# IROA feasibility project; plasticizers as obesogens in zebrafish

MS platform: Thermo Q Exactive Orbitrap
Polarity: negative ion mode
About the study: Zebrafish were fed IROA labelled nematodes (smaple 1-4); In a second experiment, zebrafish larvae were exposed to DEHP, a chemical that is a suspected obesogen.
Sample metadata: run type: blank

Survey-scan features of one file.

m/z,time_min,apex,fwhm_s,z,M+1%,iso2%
211.134,10.32,1.3e4,3,-,-,-
225.113,10.36,2.6e4,2,-,-,-
97.040,10.37,1.4e4,133,-,-,-
187.134,10.37,9.1e3,3,-,-,-
504.865,10.38,9.9e3,3,-,-,-
117.020,10.39,1.0e4,23,-,-,-
167.071,10.39,9.5e3,3,-,-,-
449.277,10.40,5.3e4,2,1,24,-
439.246,10.40,1.9e4,2,-,-,-
90.981,10.40,1.6e4,34,-,-,-
112.979,10.40,2.2e4,3,-,-,-
78.958,10.41,1.6e4,6,-,-,-
211.098,10.42,4.8e4,3,1,12,-
201.114,10.43,1.4e4,5,-,-,-
139.023,10.43,1.0e4,4,-,-,-
119.009,10.44,1.5e4,7,-,-,-
213.114,10.44,1.1e4,3,-,-,-
285.134,10.44,1.0e4,2,-,-,-
185.118,10.44,1.0e4,13,-,-,-
203.031,10.45,8.6e3,5,-,-,-
237.111,10.46,2.7e4,3,-,-,-
151.013,10.47,9.0e3,9,-,-,-
466.265,10.48,1.3e4,2,-,-,-
517.264,10.48,1.1e4,2,-,-,-
439.246,10.49,5.1e4,3,1,26,36
82.971,10.49,1.5e4,33,-,-,-
287.150,10.49,2.2e4,2,-,-,-
91.029,10.49,1.9e4,19,-,-,-
227.129,10.49,1.1e4,2,-,-,-
78.958,10.50,1.4e4,3,-,-,-
171.103,10.50,5.3e4,3,1,9,-
88.003,10.50,2.0e4,68,-,-,-
239.091,10.51,1.3e4,3,-,-,-
301.072,10.53,1.1e4,2,-,-,-
201.150,10.53,9.9e3,2,-,-,-
329.233,10.53,3.2e4,3,1,17,-
78.958,10.53,1.5e4,2,-,-,-
180.079,10.54,1.9e4,3,-,-,-
157.087,10.54,1.0e4,12,-,-,-
253.144,10.54,9.4e3,2,-,-,-
236.017,10.55,1.9e4,7,-,-,-
173.118,10.56,4.2e4,3,-,-,-
217.063,10.56,1.2e4,3,-,-,-
153.007,10.57,2.4e4,7,-,-,-
103.014,10.57,1.4e4,54,-,-,-
90.979,10.57,1.6e4,137,-,-,-
198.041,10.58,9.5e3,2,-,-,-
310.164,10.58,1.9e4,2,1,13,-
271.154,10.59,1.6e4,3,-,-,-
75.008,10.59,1.0e4,23,-,-,-
78.958,10.59,1.5e4,5,-,-,-
212.979,10.59,8.9e3,4,-,-,-
466.264,10.60,9.9e3,2,-,-,-
92.007,10.60,8.3e4,7,-,-,-
439.246,10.60,5.3e4,3,1,21,29
517.263,10.60,1.2e4,2,-,-,-
210.040,10.61,7.8e4,4,1,12,-
92.025,10.62,7.6e4,16,-,-,-
199.097,10.62,1.1e4,2,-,-,-
118.030,10.63,9.3e3,8,-,-,-
169.087,10.64,7.3e4,3,1,9,-
112.998,10.64,7.1e4,28,1,3,4
112.989,10.64,6.0e4,9,-,-,-
237.075,10.64,1.5e4,3,-,-,-
267.086,10.65,2.4e4,4,1,11,-
125.097,10.65,1.5e4,3,-,-,-
173.082,10.65,9.3e3,6,-,-,-
78.958,10.66,1.3e4,1,-,-,-
92.928,10.67,1.8e4,41,-,-,-
92.007,10.67,8.4e4,3,-,-,-
90.981,10.67,1.6e4,212,-,-,-
168.003,10.70,1.1e4,50,-,-,-
92.007,10.71,8.0e4,2,-,-,-
141.092,10.71,2.4e4,3,-,-,-
329.233,10.72,1.6e4,2,-,-,-
93.008,10.73,3.8e4,20,-,-,-
78.958,10.74,1.5e4,7,-,-,-
227.129,10.74,3.2e4,2,1,16,-
225.150,10.77,6.5e4,3,1,16,-
436.877,10.77,9.8e3,42,-,-,-
223.098,10.78,1.8e4,3,-,-,-
78.958,10.81,1.4e4,3,-,-,-
112.979,10.82,1.5e4,3,-,-,-
239.129,10.84,1.5e4,3,-,-,-
78.958,10.84,1.3e4,1,-,-,-
227.129,10.84,1.2e4,3,-,-,-
169.087,10.85,3.9e4,3,1,7,-
253.108,10.85,9.1e3,2,-,-,-
449.277,10.86,1.1e4,3,-,-,-
187.941,10.87,8.9e3,5,-,-,-
93.008,10.87,3.7e4,14,-,-,-
164.084,10.87,1.6e4,3,-,-,-
78.958,10.89,1.4e4,1,-,-,-
431.228,10.90,2.5e4,2,1,19,-
197.118,10.90,1.0e4,3,-,-,-
504.866,10.90,1.0e4,6,-,-,-
489.105,10.91,2.2e4,3,1,38,-
187.134,10.91,1.9e4,3,-,-,-
101.980,10.92,1.1e4,19,-,-,-
309.170,10.93,2.8e4,2,1,17,-
